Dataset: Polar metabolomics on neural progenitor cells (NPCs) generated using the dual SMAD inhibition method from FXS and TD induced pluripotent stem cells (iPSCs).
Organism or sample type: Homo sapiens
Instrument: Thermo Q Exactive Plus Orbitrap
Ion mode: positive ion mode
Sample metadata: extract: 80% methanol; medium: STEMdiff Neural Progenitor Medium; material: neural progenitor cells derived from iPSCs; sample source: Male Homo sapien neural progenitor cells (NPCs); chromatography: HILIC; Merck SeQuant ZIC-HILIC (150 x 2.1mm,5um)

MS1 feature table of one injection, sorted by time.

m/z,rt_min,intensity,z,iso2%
96.056,4.31,1.1e5,-,-
128.143,4.31,1.1e5,-,-
151.087,4.31,1.1e5,-,-
153.102,4.31,1.0e5,-,-
168.069,4.31,1.0e5,-,-
141.102,4.31,1.0e5,-,-
182.190,4.31,9.5e4,-,-
182.092,4.31,9.0e4,-,-
99.075,4.31,8.9e4,-,-
123.058,4.31,8.3e4,-,-
212.164,4.31,7.9e4,-,-
180.113,4.31,6.5e4,-,-
212.103,4.33,3.5e5,-,-
98.023,4.33,2.0e5,-,-
83.086,4.33,1.7e5,-,-
220.153,4.33,1.2e5,-,-
222.011,4.33,1.2e5,-,-
326.182,4.33,1.2e5,-,-
278.211,4.33,9.0e4,-,-
154.086,4.33,6.2e4,-,-
251.069,4.36,2.7e5,-,-
201.196,4.36,2.4e5,-,-
91.030,4.36,1.5e5,-,-
72.045,4.36,1.3e5,-,-
265.175,4.36,1.3e5,-,-
313.176,4.36,1.2e5,-,-
160.043,4.36,1.1e5,-,-
365.207,4.36,8.9e4,-,-
200.201,4.36,8.5e4,-,-
160.116,4.36,8.1e4,-,-
205.086,4.36,7.7e4,-,-
441.226,4.38,5.0e5,1,-
228.232,4.38,2.5e5,-,-
128.071,4.38,2.5e5,-,-
357.170,4.38,2.1e5,-,-
234.185,4.38,1.6e5,-,-
221.711,4.38,1.4e5,-,-
190.050,4.38,1.1e5,-,-
105.045,4.38,1.1e5,-,-
159.149,4.38,1.0e5,-,-
121.076,4.38,9.4e4,-,-
142.159,4.38,8.7e4,-,-
89.060,4.38,7.9e4,-,-
134.118,4.41,4.9e5,-,-
323.095,4.41,3.1e5,-,-
461.211,4.41,3.1e5,1,-
192.138,4.41,2.9e5,-,-
176.038,4.41,2.9e5,-,-
135.067,4.41,1.6e5,-,-
95.086,4.41,1.3e5,-,-
132.089,4.41,1.3e5,-,-
156.138,4.41,1.3e5,-,-
172.097,4.41,1.2e5,-,-
284.331,4.41,1.1e5,-,-
145.134,4.41,9.9e4,-,-
208.100,4.41,9.6e4,-,-
101.060,4.41,8.5e4,-,-
485.190,4.41,8.4e4,-,-
187.098,4.41,8.0e4,-,-
468.203,4.41,7.6e4,-,-
245.118,4.43,3.7e5,-,-
369.149,4.43,2.8e5,-,-
447.214,4.43,2.4e5,-,-
221.715,4.43,2.2e5,-,-
488.186,4.43,2.2e5,-,-
218.537,4.43,2.0e5,-,-
174.113,4.43,1.9e5,-,-
663.453,4.43,1.0e5,-,-
142.123,4.43,1.0e5,-,-
116.107,4.43,1.0e5,-,-
269.211,4.43,9.7e4,-,-
531.408,4.43,9.5e4,-,-
96.081,4.43,8.4e4,-,-
83.049,4.43,8.4e4,-,-
232.076,4.43,8.1e4,-,-
629.378,4.43,6.1e4,-,-
98.024,4.45,3.2e5,-,-
143.154,4.45,2.3e5,-,-
228.103,4.45,1.6e5,-,-
124.076,4.45,1.5e5,-,-
116.034,4.45,1.3e5,-,-
113.060,4.45,1.0e5,-,-
345.077,4.45,9.5e4,-,-
131.082,4.45,9.2e4,-,-
173.165,4.45,7.8e4,-,-
362.047,4.45,7.6e4,-,-
213.094,4.45,7.0e4,-,-
461.197,4.45,6.9e4,-,-
137.059,4.45,6.7e4,-,-
220.083,4.48,3.9e5,-,-
220.149,4.48,3.3e5,-,-
227.085,4.48,2.2e5,-,-
108.056,4.48,1.6e5,-,-
240.142,4.48,1.4e5,-,-
160.097,4.48,1.4e5,-,-
220.160,4.48,1.2e5,-,-
173.082,4.48,9.4e4,-,-
243.097,4.48,9.3e4,-,-
103.087,4.48,7.3e4,-,-
88.048,4.48,7.3e4,-,-
